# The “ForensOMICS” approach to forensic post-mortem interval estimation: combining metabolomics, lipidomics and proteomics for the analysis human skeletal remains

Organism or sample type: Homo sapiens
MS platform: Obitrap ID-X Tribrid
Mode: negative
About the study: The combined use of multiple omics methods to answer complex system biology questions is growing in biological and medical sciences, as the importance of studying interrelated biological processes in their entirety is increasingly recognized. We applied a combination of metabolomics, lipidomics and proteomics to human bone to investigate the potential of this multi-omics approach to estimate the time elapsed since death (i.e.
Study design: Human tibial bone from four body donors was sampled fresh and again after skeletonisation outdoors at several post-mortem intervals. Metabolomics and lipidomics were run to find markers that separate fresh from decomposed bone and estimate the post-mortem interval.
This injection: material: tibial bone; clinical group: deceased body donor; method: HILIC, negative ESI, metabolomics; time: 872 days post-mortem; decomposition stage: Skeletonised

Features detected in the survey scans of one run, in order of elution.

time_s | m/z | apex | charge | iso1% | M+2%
428 | 531.348 | 5.9e4 | - | - | -
428 | 852.581 | 5.4e4 | - | - | -
428 | 836.592 | 5.3e4 | - | - | -
428 | 1035.686 | 4.8e4 | - | - | -
429 | 1031.735 | 2.6e5 | 1 | 53 | -
429 | 379.267 | 2.5e5 | 1 | 23 | -
429 | 1016.721 | 2.3e5 | 1 | 96 | 51
429 | 969.679 | 2.2e5 | 1 | 70 | -
429 | 894.672 | 1.9e5 | - | - | -
429 | 907.647 | 1.7e5 | - | - | -
429 | 761.516 | 1.6e5 | 1 | 64 | -
429 | 485.271 | 1.6e5 | - | - | -
429 | 544.311 | 1.5e5 | - | - | -
429 | 692.537 | 1.5e5 | - | - | -
429 | 907.686 | 1.4e5 | 1 | 52 | -
429 | 1055.748 | 1.3e5 | - | - | -
429 | 842.597 | 1.3e5 | 1 | 59 | -
429 | 753.548 | 1.3e5 | - | - | -
429 | 689.510 | 1.3e5 | 1 | 31 | -
429 | 745.560 | 1.2e5 | - | - | -
429 | 626.534 | 1.1e5 | 1 | 34 | -
429 | 868.614 | 9.6e4 | 1 | 64 | -
429 | 616.505 | 8.3e4 | - | - | -
429 | 1038.707 | 8.3e4 | - | - | -
429 | 1035.765 | 8.0e4 | - | - | -
429 | 876.661 | 7.9e4 | - | - | -
429 | 477.268 | 7.8e4 | - | - | -
429 | 898.624 | 7.7e4 | - | - | -
429 | 681.504 | 7.5e4 | - | - | -
429 | 796.597 | 7.2e4 | - | - | -
429 | 897.618 | 7.1e4 | - | - | -
429 | 372.900 | 6.9e4 | - | - | -
429 | 859.588 | 6.5e4 | - | - | -
429 | 837.605 | 6.1e4 | - | - | -
429 | 827.614 | 6.0e4 | - | - | -
429 | 809.608 | 5.8e4 | - | - | -
429 | 814.560 | 5.5e4 | - | - | -
429 | 1059.731 | 5.2e4 | 1 | 96 | -
429 | 894.630 | 5.0e4 | - | - | -
429 | 803.559 | 5.0e4 | - | - | -
